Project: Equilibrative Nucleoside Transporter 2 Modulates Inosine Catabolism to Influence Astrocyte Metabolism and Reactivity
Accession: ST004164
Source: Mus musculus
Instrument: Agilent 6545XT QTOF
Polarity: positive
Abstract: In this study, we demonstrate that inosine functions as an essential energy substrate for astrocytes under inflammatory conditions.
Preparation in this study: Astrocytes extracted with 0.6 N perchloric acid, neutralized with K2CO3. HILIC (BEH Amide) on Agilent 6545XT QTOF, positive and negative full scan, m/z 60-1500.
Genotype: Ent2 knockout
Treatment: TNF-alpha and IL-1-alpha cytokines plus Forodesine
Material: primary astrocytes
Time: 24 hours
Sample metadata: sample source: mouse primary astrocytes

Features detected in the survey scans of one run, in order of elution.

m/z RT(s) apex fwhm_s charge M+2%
139.032 132 3.2e2 4 - -
131.049 133 1.2e3 6 - -
119.035 133 9.2e2 11 - -
171.059 133 8.0e2 6 - -
190.016 133 6.5e2 7 - -
121.064 133 4.8e2 9 - -
95.086 133 1.0e3 21 - -
82.945 133 3.9e2 11 - -
91.054 134 9.6e2 9 - -
80.948 134 8.8e2 12 - -
144.081 134 5.9e2 6 - -
105.071 134 4.5e2 7 - -
131.070 134 4.1e2 12 - -
149.059 134 4.0e2 7 - -
357.035 134 3.4e2 3 - -
384.186 134 2.7e2 4 - -
118.066 134 6.3e2 9 - -
303.010 134 4.1e2 3 - -
114.893 134 3.3e2 6 - -
132.080 135 1.5e3 7 - -
146.060 135 1.2e3 6 - -
147.988 135 1.1e3 5 - -
247.074 135 7.9e2 12 - -
297.154 135 6.1e2 7 - -
183.102 135 5.4e2 21 - -
117.023 135 5.0e2 3 - -
251.982 135 4.1e2 19 - -
108.080 135 4.0e2 15 - -
447.344 135 3.6e2 4 - -
269.088 135 1.1e3 12 - -
205.097 135 9.9e2 5 - -
372.008 135 3.7e2 2 - -
293.074 135 3.3e2 4 - -
117.058 135 3.3e2 3 - -
249.061 135 3.1e2 3 - -
168.065 136 1.4e3 5 - -
253.075 136 1.4e3 4 - -
227.095 136 7.3e2 6 - -
130.065 136 6.5e2 6 - -
55.054 136 5.8e2 20 - -
155.070 136 5.5e2 5 - -
395.043 136 5.0e2 12 - -
75.055 136 3.7e2 5 - -
154.086 136 3.4e2 14 - -
135.030 136 1.6e3 10 - -
95.060 136 1.2e3 6 - -
240.043 136 1.1e3 4 - -
202.180 136 7.3e2 45 - -
196.054 136 6.1e2 4 - -
421.328 136 4.9e2 17 - -
231.026 136 4.3e2 39 - -
157.086 136 4.1e2 17 - -
199.107 136 3.5e2 4 - -
250.987 136 3.4e2 6 - -
413.265 136 3.2e2 7 - -
138.066 137 1.2e3 17 - -
156.077 137 8.2e2 4 - -
124.086 137 6.0e2 25 - -
225.081 137 4.4e2 3 - -
133.085 137 3.2e2 7 - -
155.138 137 8.4e2 10 - -
139.075 137 7.5e2 20 - -
123.055 137 6.4e2 21 - -
211.133 137 3.7e2 17 - -
337.142 137 3.7e2 17 - -
179.107 137 3.6e2 9 - -
174.038 138 1.2e3 9 - -
223.977 138 8.8e2 20 - -
121.040 138 3.5e2 14 - -
239.127 138 2.9e2 6 - -
242.126 138 1.3e3 11 - -
115.076 138 9.3e2 20 - -
358.136 138 8.2e2 10 - -
181.123 138 5.0e2 18 - -
243.131 138 4.1e2 10 - -
399.347 139 7.6e2 20 - -
129.102 139 4.7e2 22 - -
136.076 139 4.0e2 9 - -
323.146 139 3.9e2 9 - -
167.068 139 2.9e2 3 - -
253.128 139 7.2e2 6 - -
359.127 139 4.8e2 13 - -
180.102 139 4.2e2 18 - -
449.359 139 2.7e2 7 - -
326.091 140 1.0e3 10 - -
119.087 140 5.5e2 21 - -
89.059 140 4.5e2 15 - -
169.133 140 3.8e2 7 - -
237.195 140 3.7e2 18 - -
257.068 140 3.5e2 9 - -
393.286 140 3.1e2 14 - -
303.185 140 1.1e3 8 - -
94.040 140 5.7e2 15 - -
222.113 140 5.1e2 22 - -
162.021 140 4.9e2 3 - -
122.096 140 4.5e2 18 - -
195.138 140 4.1e2 19 - -
155.081 140 3.7e2 3 - -
143.154 140 2.8e2 8 - -
170.127 141 5.0e2 4 - -
